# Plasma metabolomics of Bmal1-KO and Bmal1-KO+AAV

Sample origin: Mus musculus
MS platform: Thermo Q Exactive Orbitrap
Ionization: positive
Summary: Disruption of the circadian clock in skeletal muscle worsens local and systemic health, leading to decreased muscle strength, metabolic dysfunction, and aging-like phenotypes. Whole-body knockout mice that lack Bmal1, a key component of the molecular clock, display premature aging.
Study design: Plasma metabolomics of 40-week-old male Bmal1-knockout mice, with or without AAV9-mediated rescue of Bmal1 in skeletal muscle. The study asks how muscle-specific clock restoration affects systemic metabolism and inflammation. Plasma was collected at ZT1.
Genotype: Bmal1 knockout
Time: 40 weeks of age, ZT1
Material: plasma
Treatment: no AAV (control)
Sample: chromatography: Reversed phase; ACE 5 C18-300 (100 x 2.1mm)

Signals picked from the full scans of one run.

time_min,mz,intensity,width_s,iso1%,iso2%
0.72,562.803,4.7e5,1,-,-
0.72,742.759,4.6e5,1,-,-
0.72,496.813,4.6e5,1,-,-
0.72,622.758,3.8e5,1,-,-
0.72,302.880,3.6e5,1,-,-
0.72,564.800,3.1e5,1,-,-
0.72,414.848,3.0e5,1,-,-
0.72,632.788,2.6e5,1,-,-
0.72,384.844,2.4e5,1,-,-
0.72,608.783,2.4e5,1,-,-
0.72,386.841,1.1e5,1,-,-
0.72,360.838,8.8e5,2,-,-
0.72,191.076,8.6e5,2,-,-
0.72,596.755,6.9e5,1,-,-
0.72,484.787,5.5e5,1,-,-
0.72,594.758,5.3e5,1,-,-
0.72,664.742,4.8e5,1,-,-
0.72,177.060,4.0e5,1,-,-
0.72,612.730,3.9e5,1,-,-
0.72,554.771,3.8e5,1,-,-
0.72,722.702,3.8e5,1,-,-
0.72,552.774,3.7e5,1,-,-
0.72,472.807,3.7e5,1,-,-
0.72,662.746,3.4e5,1,-,-
0.72,598.754,3.3e5,1,-,-
0.72,236.890,3.1e5,2,-,-
0.72,790.688,3.1e5,1,-,-
0.72,620.760,2.9e5,1,-,-
0.72,346.861,2.8e5,1,-,-
0.72,780.660,2.7e5,1,-,-
0.72,540.795,2.7e5,1,-,-
0.72,610.731,2.6e5,1,-,-
0.72,738.676,2.6e5,1,-,-
0.72,680.718,2.5e5,1,-,-
0.72,155.078,2.4e5,1,-,-
0.72,442.802,2.2e5,1,-,-
0.72,666.740,2.2e5,1,-,-
0.72,374.815,2.1e5,2,-,-
0.72,444.800,1.4e5,2,-,-
0.72,327.051,1.2e5,3,-,-
0.72,316.857,1.2e5,1,-,-
0.72,220.923,1.0e5,1,-,-
0.72,526.771,7.6e5,1,-,-
0.72,404.820,7.1e5,2,-,-
0.72,586.727,7.0e5,1,-,-
0.72,462.778,6.1e5,2,-,-
0.72,486.784,5.8e5,1,-,-
0.72,544.743,5.3e5,2,-,-
0.72,530.766,4.5e5,1,-,-
0.72,602.701,4.4e5,2,-,-
0.72,588.724,4.1e5,1,-,-
0.72,654.714,3.9e5,1,-,-
0.72,542.745,3.8e5,2,-,-
0.72,584.729,3.7e5,1,-,-
0.72,670.688,3.4e5,1,-,-
0.72,278.874,2.8e5,2,-,-
0.72,656.711,2.8e5,1,-,-
0.72,712.673,2.7e5,1,-,-
0.72,546.741,2.7e5,2,-,-
0.72,652.717,2.6e5,1,-,-
0.72,728.648,2.2e5,1,-,-
0.72,714.667,2.1e5,2,-,-
0.72,672.685,2.0e5,1,-,-
0.72,730.642,2.0e5,1,-,-
0.72,770.630,1.8e5,1,-,-
0.72,614.727,1.7e5,1,-,-
0.72,628.704,1.5e5,1,-,-
0.72,668.691,1.4e5,1,-,-
0.72,828.587,1.4e5,1,-,-
0.72,464.776,1.3e5,1,-,-
0.72,252.865,1.3e5,2,-,-
0.72,502.758,1.2e5,1,-,-
0.73,292.851,8.4e5,2,-,-
0.73,518.740,7.8e5,2,-,-
0.73,476.755,6.7e5,2,-,-
0.73,336.833,5.6e5,2,-,-
0.73,474.758,5.4e5,2,-,-
0.73,520.737,5.3e5,2,-,-
0.73,516.743,4.7e5,2,-,-
0.73,644.685,3.9e5,1,-,-
0.73,660.660,3.0e5,2,-,-
0.73,574.700,3.0e5,2,-,-
0.73,434.771,2.8e5,2,-,-
0.73,646.682,2.7e5,1,-,-
0.73,604.700,2.6e5,2,-,-
0.73,432.774,2.6e5,2,-,-
0.73,662.657,2.3e5,2,-,-
0.73,306.828,2.2e5,2,-,-
0.73,702.644,2.2e5,1,-,-
0.73,600.703,2.1e5,2,-,-
0.73,718.619,2.0e5,1,-,-
0.73,704.639,2.0e5,1,-,-
0.73,193.034,1.9e5,1,-,-
0.73,522.734,1.7e5,2,-,-
0.73,762.598,1.7e5,1,-,-
0.73,376.812,1.7e5,2,-,-
0.73,642.686,1.6e5,1,-,-
0.73,830.584,1.5e5,1,-,-
0.73,638.650,1.3e5,1,-,-
0.73,560.716,1.2e5,2,-,-
0.73,786.605,1.2e5,1,-,-
0.73,620.674,1.2e5,1,-,-
0.73,558.719,9.4e4,1,-,-
0.73,480.750,9.2e4,1,-,-
0.73,576.698,5.7e5,2,-,-
0.73,534.714,5.6e5,2,-,-
0.73,578.695,4.6e5,2,-,-
0.73,478.753,3.8e5,2,-,-
0.73,532.717,3.3e5,2,-,-
0.73,636.653,2.9e5,2,-,-
0.73,634.655,2.7e5,2,-,-
0.73,650.630,2.6e5,2,-,-
0.73,720.614,2.1e5,2,-,-
0.73,166.906,2.1e5,2,-,-
0.73,590.675,1.9e5,2,-,-
0.73,580.692,1.9e5,2,-,-
0.73,752.569,1.6e5,1,-,-
0.73,778.574,1.6e5,1,-,-
0.73,618.675,1.6e5,2,-,-
0.73,676.634,1.4e5,1,-,-
0.73,632.659,1.3e5,1,-,-
0.73,270.842,1.3e5,2,-,-
0.73,776.574,1.2e5,1,-,-
0.73,846.560,1.2e5,1,-,-
0.73,326.804,8.7e5,2,-,-
0.73,410.765,7.9e5,2,-,-
0.73,448.756,7.5e5,2,-,-
0.73,452.750,7.4e5,2,-,-
0.73,510.708,5.5e5,2,-,-
0.73,592.672,4.3e5,2,-,-
0.73,566.669,4.2e5,2,-,-
0.73,594.670,4.0e5,2,-,-
0.73,536.711,3.7e5,2,-,-
0.73,506.714,3.7e5,2,-,-
0.73,364.786,3.7e5,2,-,-
0.73,652.628,2.9e5,2,-,-
0.73,454.747,2.7e5,2,-,-
0.73,586.637,2.6e5,2,-,-
0.73,570.663,2.5e5,2,-,-
0.73,624.625,2.5e5,2,-,-
0.73,710.586,2.5e5,2,-,-
0.73,396.786,2.3e5,2,-,-
0.73,512.704,2.2e5,2,-,-
0.73,694.611,2.1e5,2,-,-
0.73,492.729,2.1e5,2,-,-
0.73,308.825,2.0e5,2,-,-
0.73,708.588,2.0e5,2,-,-
0.73,608.646,1.9e5,2,-,-
0.73,628.621,1.8e5,1,-,-
0.73,328.801,1.8e5,2,-,-
0.73,768.544,1.8e5,1,-,-
0.73,692.615,1.6e5,2,-,-
0.73,552.685,1.6e5,1,-,-
0.73,596.666,1.5e5,2,-,-
0.73,181.961,1.4e5,1,-,-
0.73,538.708,1.4e5,2,-,-
0.73,490.732,1.3e5,2,-,-
0.73,494.727,1.3e5,2,-,-
0.73,678.631,1.3e5,1,-,-
0.73,812.524,1.2e5,1,-,-
0.73,658.661,1.2e5,1,-,-
0.73,836.529,1.0e5,1,-,-
0.73,754.567,1.0e5,1,-,-
0.73,696.608,9.6e4,1,-,-
0.73,722.609,8.7e4,1,-,-
0.74,442.721,7.9e5,2,-,-
0.74,508.711,7.2e5,2,-,-
0.74,468.724,6.4e5,2,-,-
0.74,524.685,6.3e5,2,-,-
0.74,526.682,5.7e5,2,-,-
0.74,464.730,5.7e5,2,-,-
0.74,124.922,5.0e5,4,-,-
0.74,568.666,4.3e5,2,-,-
0.74,100.917,4.2e5,3,-,-
0.74,402.733,3.7e5,2,-,-
0.74,366.784,3.5e5,2,-,-
0.74,386.759,3.2e5,2,-,-
0.74,444.718,3.1e5,2,-,-
0.74,522.688,3.0e5,2,-,-
0.74,358.752,2.8e5,2,-,-
0.74,300.794,2.7e5,2,-,-
0.74,470.721,2.5e5,2,-,-
0.74,550.687,2.5e5,2,-,-
0.74,512.659,2.1e5,1,-,-
0.74,564.672,2.0e5,2,-,-
0.74,151.951,1.9e5,1,-,-
0.74,548.690,1.6e5,1,-,-
0.74,826.501,1.4e5,1,-,-
0.74,712.583,1.4e5,1,-,-
0.74,766.544,1.2e5,1,-,-
0.74,810.525,1.2e5,1,-,-
0.74,486.695,1.2e5,1,-,-
0.74,544.653,1.2e5,1,-,-
0.74,84.912,1.2e5,2,-,-
0.74,800.495,1.1e5,1,-,-
0.74,760.510,1.0e5,1,-,-
0.74,842.475,1.0e5,1,-,-
0.74,724.563,1.0e5,1,-,-
0.74,588.635,8.8e4,1,-,-
0.74,342.778,7.5e5,2,-,-
0.74,284.820,7.4e5,2,-,-
0.74,422.745,4.3e5,2,-,-
0.74,242.835,3.9e5,2,-,-
0.74,284.001,3.8e5,1,-,-
0.74,336.014,3.1e5,1,-,-
0.74,351.988,2.9e5,1,-,-
0.74,484.698,2.8e5,1,-,-
0.74,268.027,2.7e5,1,-,-
0.74,626.624,2.6e5,2,-,-
0.74,640.601,2.4e5,1,-,-
0.74,528.679,2.3e5,2,-,-
0.74,135.977,2.3e5,2,-,-
0.74,610.644,2.0e5,1,-,-
0.74,233.986,1.9e5,1,-,-
0.74,344.775,1.9e5,2,-,-
0.74,580.645,1.9e5,1,-,-
0.74,668.601,1.8e5,1,-,-
0.74,299.975,1.3e5,1,-,-
0.74,255.977,1.1e5,2,-,-
0.74,818.467,1.1e5,1,-,-
0.74,750.572,1.1e5,1,-,-
0.74,436.768,1.1e5,1,-,-
0.74,838.526,1.0e5,1,-,-
0.74,744.535,1.0e5,1,-,-
0.74,828.498,1.0e5,1,-,-
0.74,578.606,1.0e5,1,-,-
0.74,120.003,7.5e5,2,-,-
0.74,201.933,7.0e5,1,-,-
0.74,296.799,6.2e5,2,-,-
0.74,414.713,6.1e5,2,-,-
0.74,298.796,5.8e5,2,-,-
0.74,424.742,5.6e5,2,-,-
0.74,438.727,5.1e5,2,-,-
0.74,164.909,4.8e5,2,-,-
0.74,582.644,4.7e5,2,-,-
0.74,356.755,4.5e5,2,-,-
0.74,416.710,4.2e5,2,-,-
0.74,584.641,4.1e5,2,-,-
0.74,482.701,3.6e5,2,-,-
0.74,412.716,3.6e5,2,-,-
0.74,426.739,3.4e5,2,-,-
0.74,287.069,2.9e5,1,-,-
0.74,540.659,2.7e5,1,-,-
0.74,642.599,2.6e5,1,-,-
0.74,192.998,2.6e5,2,-,-
0.74,600.615,2.4e5,1,-,-
0.74,251.030,2.4e5,1,-,-
0.74,542.657,2.3e5,2,-,-
0.74,598.618,2.3e5,1,-,-
0.74,480.703,2.2e5,2,-,-
0.74,684.580,1.8e5,1,-,-
0.74,726.559,1.7e5,1,-,-
0.74,644.597,1.7e5,1,-,-
0.74,666.605,1.7e5,1,-,-
0.74,418.707,1.7e5,2,-,-
0.74,179.090,1.6e5,1,-,-
0.74,215.080,1.6e5,1,-,-
0.74,246.783,1.6e5,2,-,-
0.74,658.573,1.6e5,1,-,-
0.74,742.536,1.5e5,1,-,-
0.74,702.553,1.4e5,1,-,-
0.74,682.583,1.4e5,1,-,-
0.74,538.661,1.4e5,1,-,-
0.74,602.612,1.2e5,1,-,-
0.74,208.972,1.1e5,1,-,-
0.74,622.629,1.0e5,1,-,-
0.74,660.571,9.7e4,1,-,-
0.74,271.951,9.4e4,1,-,-
0.75,458.695,7.6e5,2,-,-
0.75,516.654,5.2e5,2,-,-
0.75,500.679,4.9e5,2,-,-
0.75,498.682,4.9e5,2,-,-
0.75,454.701,4.6e5,2,-,-
0.75,514.656,4.6e5,2,-,-
0.75,228.812,4.6e5,3,-,-
0.75,472.672,3.9e5,1,-,-
0.75,165.987,3.6e5,2,-,-
0.75,460.692,3.4e5,2,-,-
0.75,574.612,3.3e5,2,-,-
0.75,354.758,3.2e5,2,-,-
0.75,556.640,3.1e5,2,-,-
0.75,572.614,3.0e5,2,-,-
0.75,474.669,3.0e5,2,-,-
0.75,518.651,2.7e5,1,-,-
0.75,532.628,2.7e5,1,-,-
0.75,502.676,2.6e5,2,-,-
0.75,496.685,2.3e5,2,-,-
0.75,530.630,2.3e5,2,-,-
0.75,590.587,2.3e5,1,-,-
0.75,576.608,2.3e5,2,-,-
0.75,616.594,2.2e5,2,-,-
0.75,632.570,2.1e5,1,-,-
0.75,630.572,1.8e5,1,-,-
0.75,614.596,1.8e5,1,-,-
0.75,700.555,1.8e5,1,-,-
0.75,560.633,1.7e5,1,-,-
0.75,592.583,1.7e5,1,-,-
0.75,534.625,1.7e5,1,-,-
0.75,618.592,1.7e5,1,-,-
0.75,588.588,1.6e5,1,-,-
0.75,476.666,1.6e5,1,-,-
0.75,470.675,1.5e5,2,-,-
0.75,656.574,1.4e5,1,-,-
0.75,650.541,1.2e5,1,-,-
0.75,774.488,1.2e5,1,-,-
0.75,816.472,1.2e5,1,-,-
0.75,802.493,1.0e5,1,-,-
0.75,520.647,1.0e5,1,-,-
0.75,562.631,9.5e4,1,-,-
0.75,834.442,8.8e4,1,-,-
0.75,230.809,4.8e5,3,-,-
0.75,558.637,3.7e5,2,-,-
0.75,634.567,1.6e5,1,-,-
0.75,237.972,1.6e5,2,-,-
0.75,570.617,1.5e5,1,-,-
0.75,690.526,1.4e5,1,-,-
0.75,244.786,1.2e5,1,-,-
0.75,170.854,8.6e5,3,-,-
0.75,286.770,8.6e5,2,-,-
0.75,142.900,7.4e5,3,-,-
0.75,290.764,7.3e5,2,-,-
0.75,172.851,7.2e5,2,-,-
0.75,508.622,7.0e5,1,-,-
0.75,392.705,6.5e5,1,-,-
0.75,624.538,4.5e5,1,-,-
0.75,402.687,4.3e5,1,-,-
0.75,334.746,3.9e5,2,-,-
0.75,546.610,3.6e5,1,-,-
0.75,408.679,3.6e5,1,-,-
0.75,466.638,3.5e5,1,-,-
0.75,582.554,3.1e5,1,-,-
0.75,344.728,2.6e5,2,-,-
0.75,680.498,2.6e5,1,-,-
0.75,304.742,2.5e5,1,-,-
0.75,568.577,2.5e5,1,-,-
0.75,460.646,2.3e5,1,-,-
0.75,436.687,2.3e5,1,-,-
0.75,292.762,2.2e5,1,-,-
0.75,394.702,2.2e5,1,-,-
0.75,232.806,2.2e5,2,-,-
0.75,257.998,2.0e5,1,-,-
0.75,420.659,2.0e5,1,-,-
0.75,664.523,1.7e5,1,-,-
0.75,302.745,1.6e5,1,-,-
0.75,494.645,1.6e5,1,-,-
0.75,552.601,1.6e5,1,-,-
0.75,480.614,1.6e5,1,-,-
0.75,422.655,1.5e5,2,-,-
0.75,306.739,1.5e5,1,-,-
0.75,478.617,1.5e5,1,-,-
0.75,145.984,1.5e5,1,-,-
0.75,538.573,1.2e5,1,-,-
0.76,450.663,8.1e5,1,-,-
0.76,404.684,8.1e5,1,-,-
0.76,504.627,7.6e5,1,-,-
0.76,150.013,7.3e5,2,-,-
0.76,109.076,7.3e5,1,-,-
0.76,406.682,7.1e5,1,-,-
0.76,434.689,6.8e5,1,-,-
0.76,488.654,6.8e5,1,-,-
0.76,464.640,6.1e5,1,-,-
0.76,428.698,6.0e5,1,-,-
0.76,106.050,6.0e5,2,-,-
0.76,444.672,5.9e5,1,-,-
0.76,564.584,5.9e5,1,-,-
0.76,376.731,5.5e5,1,-,-
0.76,462.643,5.5e5,1,-,-
0.76,276.788,5.4e5,2,-,-
0.76,522.599,5.3e5,1,-,-
0.76,548.608,5.1e5,1,-,-
0.76,128.032,5.0e5,1,-,-
0.76,562.586,5.0e5,1,-,-
0.76,343.861,5.0e5,2,-,-
0.76,492.648,4.7e5,1,-,-
0.76,622.542,4.6e5,1,-,-
0.76,566.580,4.4e5,1,-,-
0.76,346.726,4.4e5,1,-,-
0.76,550.605,4.0e5,1,-,-
0.76,171.016,4.0e5,1,-,-
0.76,520.602,3.8e5,1,-,-
0.76,606.567,3.8e5,1,-,-
0.76,580.557,3.5e5,1,-,-
0.76,177.024,3.5e5,2,-,-
0.76,798.413,3.5e5,1,-,-
0.76,502.631,3.4e5,1,-,-
0.76,348.723,3.4e5,1,-,-
0.76,796.416,3.4e5,1,-,-
0.76,524.596,3.3e5,1,-,-
0.76,76.040,3.2e5,1,-,-
0.76,158.874,3.2e5,2,-,-
0.76,620.544,3.2e5,1,-,-
0.76,608.563,3.2e5,1,-,-
0.76,510.618,3.1e5,1,-,-
0.76,486.656,3.1e5,1,-,-
0.76,578.560,3.0e5,1,-,-
0.76,800.410,2.8e5,1,-,-
0.76,814.386,2.6e5,1,-,-
0.76,604.569,2.6e5,1,-,-
0.76,816.385,2.5e5,1,-,-
0.76,812.389,2.4e5,1,-,-
